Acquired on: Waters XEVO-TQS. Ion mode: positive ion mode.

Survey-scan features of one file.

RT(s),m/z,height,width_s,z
99,305.268,4.7e6,35,-
99,345.721,4.6e6,51,-
99,176.675,4.5e6,80,-
103,305.076,8.8e6,41,-
103,157.152,6.7e6,57,-
103,303.667,5.8e6,38,-
103,304.627,5.5e6,25,-
103,334.007,5.3e6,32,-
103,421.891,4.8e6,28,-
103,421.699,4.6e6,38,-
103,305.332,4.6e6,32,-
103,215.976,4.5e6,44,-
103,307.252,4.5e6,41,-
103,422.147,4.5e6,47,-
103,172.834,4.4e6,35,-
106,156.832,5.2e6,35,-
106,181.604,5.1e6,35,-
106,164.769,4.9e6,28,-
106,157.088,4.8e6,25,-
109,421.827,4.8e6,38,-
144,179.235,8.8e6,47,-
144,178.531,6.5e6,60,-
147,178.787,1.1e7,57,-
147,161.633,4.6e6,70,-
150,178.467,5.1e6,47,-
153,178.851,1.4e7,51,-
153,179.171,1.2e7,57,-
153,179.107,1.2e7,51,-
153,178.723,1.1e7,60,-
153,178.659,1.0e7,54,-
153,178.595,9.7e6,54,-
156,179.043,1.4e7,47,-
156,178.915,1.3e7,44,-
156,178.979,1.3e7,57,-
156,118.427,1.0e7,38,-
156,179.299,5.1e6,54,-
160,119.131,5.8e6,41,-
160,161.953,5.2e6,60,-
163,117.531,1.4e7,47,-
163,162.081,5.1e6,79,-
166,118.043,6.8e7,41,-
166,117.979,6.6e7,41,-
166,118.107,6.5e7,41,-
166,118.171,6.2e7,41,-
166,117.915,6.2e7,41,-
166,117.851,5.7e7,44,-
166,117.787,5.6e7,41,-
166,117.723,4.9e7,41,-
166,118.299,4.5e7,41,-
166,117.595,2.7e7,47,-
166,118.363,2.4e7,41,-
166,139.422,7.3e6,32,-
166,161.761,5.6e6,47,-
166,162.017,5.5e6,51,-
166,119.067,5.2e6,38,-
166,201.254,4.7e6,32,-
166,119.259,4.6e6,44,-
166,119.195,4.6e6,54,-
169,118.235,6.3e7,41,-
169,117.659,4.3e7,41,-
169,144.927,5.9e6,44,-
169,162.145,5.5e6,57,-
169,159.841,5.3e6,25,-
169,164.769,5.0e6,38,-
172,164.833,5.1e6,32,-
172,118.875,4.8e6,44,-
175,200.294,7.4e6,28,-
175,262.702,7.3e6,22,-
175,263.086,6.7e6,19,-
175,200.550,5.0e6,35,-
175,263.150,5.0e6,25,-
179,199.974,2.4e7,25,-
179,199.910,2.2e7,28,-
179,199.782,2.2e7,28,-
179,199.846,2.2e7,28,-
179,200.038,2.1e7,25,-
179,200.102,2.0e7,28,-
179,200.166,1.9e7,25,-
179,199.718,1.9e7,28,-
179,199.654,1.6e7,32,-
179,199.590,1.6e7,28,-
179,200.230,1.4e7,28,-
179,199.526,1.3e7,28,-
179,200.870,1.0e7,28,-
179,262.958,9.3e6,19,-
179,262.894,9.2e6,22,-
179,262.830,9.0e6,22,-
179,199.462,8.4e6,28,-
179,200.742,8.1e6,32,-
179,200.998,8.1e6,28,-
179,200.806,7.6e6,28,-
179,262.766,7.6e6,22,-
179,262.638,7.3e6,19,-
179,200.678,7.2e6,25,-
179,201.126,6.8e6,32,-
179,200.614,6.8e6,28,-
179,263.022,6.1e6,25,-
179,200.486,6.1e6,25,-
179,262.446,5.8e6,19,-
179,157.536,5.6e6,41,-
179,198.438,5.3e6,38,-
179,123.868,5.0e6,41,-
179,165.025,5.0e6,54,-
179,183.780,4.9e6,19,-
179,344.505,4.8e6,16,-
179,164.961,4.6e6,32,-
179,164.641,4.5e6,38,-
179,159.905,4.5e6,22,-
182,198.566,1.3e7,38,-
182,200.934,9.3e6,28,-
182,201.062,7.1e6,41,-
182,159.777,6.3e6,28,-
182,174.755,6.1e6,22,-
182,262.574,6.0e6,25,-
182,164.705,6.0e6,28,-
182,262.510,5.5e6,22,-
182,128.797,5.1e6,25,-
182,174.947,4.9e6,19,-
182,174.819,4.9e6,28,-
182,129.117,4.8e6,22,-
182,338.680,4.6e6,19,-
182,160.097,4.4e6,28,-
185,128.925,7.6e6,19,-
185,128.861,6.5e6,22,-
185,128.733,6.5e6,19,-
185,128.669,6.4e6,22,-
185,129.053,6.2e6,22,-
185,128.989,6.1e6,25,-
346,255.789,5.1e6,25,-
349,139.934,4.7e7,28,-
349,139.998,4.7e7,28,-
349,139.870,4.7e7,28,-
349,140.062,4.4e7,28,-
349,139.742,4.4e7,32,-
349,140.126,4.3e7,28,-
349,139.806,4.1e7,32,-
349,140.190,3.7e7,28,-
349,180.835,2.4e7,35,-
349,180.899,2.2e7,32,-
349,140.254,2.2e7,28,-
349,180.771,2.1e7,32,-
349,180.707,2.1e7,32,-
349,180.643,1.8e7,38,-
349,181.219,1.7e7,32,-
349,180.579,1.7e7,32,-
349,157.856,1.0e7,28,-
349,181.283,1.0e7,32,-
349,157.984,9.4e6,22,-
349,139.422,9.1e6,32,-
349,180.451,8.7e6,32,-
349,157.792,7.8e6,35,-
349,157.728,7.7e6,25,-
349,138.782,7.2e6,25,-
349,158.176,7.2e6,25,-
349,199.846,7.1e6,35,-
349,97.945,7.0e6,25,-
349,298.035,6.9e6,22,-
349,98.073,6.4e6,25,-
349,200.102,6.4e6,28,-
349,98.009,6.3e6,32,-
349,138.846,5.9e6,28,-
349,138.654,5.9e6,25,-
349,297.779,5.8e6,25,-
349,200.166,5.7e6,38,-
349,97.689,5.5e6,32,-
349,297.843,5.5e6,28,-
349,297.907,5.5e6,32,-
349,199.974,5.3e6,35,-
349,297.523,5.2e6,25,-
349,297.651,5.2e6,28,-
349,198.886,5.1e6,32,-
349,199.014,5.0e6,28,-
349,198.822,5.0e6,25,-
349,255.917,4.8e6,28,-
349,198.950,4.8e6,28,-
349,158.240,4.6e6,32,-
349,199.078,4.4e6,35,-
353,139.614,3.9e7,28,-
353,139.678,3.8e7,32,-
353,139.550,3.1e7,28,-
353,139.486,2.4e7,28,-
353,180.963,2.4e7,28,-
353,181.027,2.3e7,32,-
353,181.091,2.2e7,28,-
353,181.155,2.0e7,32,-
353,140.318,1.1e7,28,-
353,158.112,8.1e6,32,-
353,158.048,7.2e6,35,-
353,157.600,6.9e6,28,-
353,97.881,6.3e6,25,-
353,138.974,6.2e6,28,-
353,157.536,6.2e6,19,-
353,297.715,6.0e6,25,-
353,97.817,6.0e6,25,-
353,139.166,6.0e6,28,-
353,297.587,5.9e6,28,-
353,138.718,5.9e6,28,-
353,297.971,5.8e6,28,-
353,157.664,5.7e6,35,-
353,199.718,5.6e6,38,-
353,138.910,5.6e6,28,-
353,255.661,5.5e6,22,-
353,98.137,5.5e6,28,-
353,139.038,5.4e6,28,-
353,199.590,5.1e6,41,-
353,97.625,4.8e6,25,-
353,255.853,4.7e6,28,-
353,256.045,4.6e6,25,-
353,98.201,4.6e6,28,-
356,180.515,1.2e7,32,-
356,157.920,8.2e6,35,-
356,199.782,6.2e6,35,-
356,97.753,6.2e6,22,-
356,199.910,6.2e6,32,-
356,255.533,5.7e6,19,-
356,200.038,5.2e6,28,-
356,139.102,5.1e6,32,-
356,298.099,4.8e6,25,-
356,138.590,4.6e6,25,-
356,256.109,4.5e6,28,-
359,181.347,5.5e6,25,-
362,199.654,4.9e6,38,-
897,358.906,6.4e6,16,-
897,358.714,5.2e6,16,-
897,358.778,5.2e6,28,-
897,359.034,4.8e6,9,-
897,358.650,4.7e6,19,-
897,358.842,4.5e6,19,-
909,303.603,1.6e7,13,-
909,305.588,1.3e7,19,-
909,346.169,1.2e7,13,-
909,345.913,9.2e6,19,-
909,346.297,8.6e6,13,-
909,346.425,8.1e6,13,-
909,345.849,6.8e6,19,-
909,346.489,5.9e6,13,-
909,117.659,5.0e6,55,-
909,306.164,4.9e6,13,-
913,331.831,1.3e8,23,-
913,332.343,1.3e8,26,-
913,332.407,1.3e8,26,-
913,331.959,1.3e8,26,-
913,304.243,1.3e8,13,-
913,332.023,1.3e8,26,-
913,304.307,1.3e8,13,-
913,332.279,1.3e8,30,-
913,331.767,1.3e8,20,-
913,304.115,1.3e8,13,-
913,332.471,1.3e8,23,-
913,331.895,1.3e8,23,-
913,332.151,1.3e8,30,-
913,332.087,1.3e8,30,-
913,332.535,1.3e8,17,-
913,332.215,1.3e8,30,-
913,303.987,1.3e8,13,-
913,303.923,1.3e8,13,-
913,304.371,1.3e8,16,-
913,304.435,1.2e8,13,-
913,303.795,1.2e8,13,-
913,331.703,1.2e8,17,-
913,332.599,1.1e8,17,-
913,333.111,9.3e7,17,-
913,333.047,9.2e7,17,-
913,333.175,9.0e7,17,-
913,303.731,8.9e7,13,-
913,333.303,8.8e7,17,-
913,332.983,8.7e7,17,-
913,304.499,8.7e7,13,-
913,332.919,7.8e7,17,-
913,333.431,7.6e7,17,-
913,332.855,7.3e7,17,-
913,332.663,7.1e7,17,-
913,333.495,6.0e7,14,-
913,304.883,3.5e7,19,-
913,304.627,2.9e7,13,-
913,305.524,1.9e7,13,-
913,333.687,1.8e7,9,-
913,334.135,1.3e7,16,-
913,334.071,1.2e7,13,-
913,333.751,1.2e7,16,-
913,334.263,1.1e7,14,-
913,334.199,1.1e7,13,-
913,118.107,1.0e7,42,-
913,118.171,1.0e7,45,-
913,333.815,9.8e6,23,-
913,346.041,9.3e6,16,-
913,117.979,9.3e6,45,-
913,346.233,9.2e6,19,-
913,117.851,8.4e6,49,-
913,118.299,8.0e6,39,-
913,117.787,7.1e6,52,-
913,178.915,7.0e6,20,-
913,178.851,5.4e6,55,-
913,179.107,5.4e6,23,-
913,178.595,5.3e6,23,-
913,178.979,5.2e6,39,-
913,178.659,4.8e6,33,-
913,362.043,4.8e6,20,-
913,362.363,4.7e6,17,-
913,361.915,4.5e6,13,-
913,180.835,4.5e6,33,-
916,360.187,7.8e7,17,-
916,360.123,7.1e7,17,-
916,360.251,7.1e7,17,-
916,360.315,7.0e7,17,-
916,359.995,7.0e7,17,-
916,360.059,6.8e7,17,-
916,360.379,6.5e7,17,-
916,359.867,6.1e7,14,-
916,359.931,6.0e7,17,-
916,360.443,5.9e7,17,-
916,360.507,5.3e7,17,-
916,359.803,4.9e7,17,-
916,360.571,3.5e7,17,-
916,359.739,3.3e7,17,-
916,360.635,2.5e7,14,-
916,361.275,2.5e7,14,-
916,361.083,2.3e7,14,-
916,361.147,2.3e7,17,-
916,361.211,2.2e7,14,-
916,360.891,2.0e7,17,-
916,361.339,1.9e7,17,-
916,361.019,1.9e7,17,-
916,360.955,1.9e7,14,-
916,360.827,1.8e7,17,-
916,361.403,1.7e7,17,-
916,359.675,1.7e7,20,-
916,361.467,1.7e7,17,-
916,360.763,1.7e7,17,-
916,360.699,1.6e7,17,-
916,361.531,1.3e7,14,-
916,118.043,1.1e7,45,-
916,117.915,8.9e6,49,-
916,118.235,8.8e6,49,-
916,361.595,8.2e6,17,-
916,361.659,5.5e6,14,-
916,117.595,5.2e6,45,-
916,118.363,4.8e6,33,-
916,361.787,4.6e6,14,-
916,362.107,4.5e6,17,-
919,117.723,7.5e6,49,-
919,179.171,5.1e6,45,-
923,721.065,1.1e7,14,-
923,721.321,1.0e7,14,-
923,721.193,1.0e7,14,-
923,721.257,9.9e6,11,-
923,721.385,9.8e6,14,-
923,721.001,9.7e6,14,-
923,721.449,9.2e6,14,-
923,720.873,8.9e6,14,-
923,721.129,8.3e6,14,-
923,720.937,7.8e6,14,-
923,721.513,6.9e6,14,-
923,721.961,6.8e6,11,-
923,722.346,6.2e6,11,-
923,179.043,6.0e6,33,-
923,722.154,5.8e6,11,-
923,178.723,5.7e6,26,-
923,722.217,5.5e6,11,-
923,722.410,5.2e6,11,-
923,178.787,5.0e6,36,-
923,722.282,4.9e6,14,-
983,810.293,5.3e6,28,-
986,810.229,5.2e6,19,-
990,824.375,6.8e6,19,-
990,824.567,6.3e6,16,-
990,337.080,6.1e6,73,-
990,824.247,5.5e6,19,-
990,824.311,5.5e6,28,-
990,118.107,5.0e6,127,-
990,810.421,4.9e6,13,-
990,824.503,4.8e6,22,-
993,336.824,6.4e6,70,-
993,824.439,4.9e6,25,-
996,337.208,5.2e6,263,-
999,336.952,7.0e6,282,-
1002,336.760,5.1e6,218,-
1002,181.283,4.8e6,22,-
1002,359.099,4.7e6,51,-
1002,118.235,4.6e6,89,-
1005,158.176,4.6e6,82,-
1009,337.016,6.2e6,275,-
1009,336.888,5.9e6,307,-
1009,336.696,5.3e6,168,-
1009,180.579,4.8e6,70,-
1012,158.048,5.1e6,108,-
1015,157.856,5.5e6,146,-
1015,157.792,4.5e6,114,-
1018,358.842,4.6e6,54,-
1024,183.076,4.7e6,32,-
1050,181.732,4.9e6,35,-
1050,201.126,4.6e6,66,-
1059,166.882,4.5e6,57,-
1072,354.106,4.6e6,127,-
1072,166.242,4.6e6,127,-
1075,305.076,5.9e6,275,-
1075,59.860,5.3e6,187,-
1075,148.831,5.3e6,183,-
1078,124.572,4.8e6,196,-
1078,363.899,4.7e6,244,-
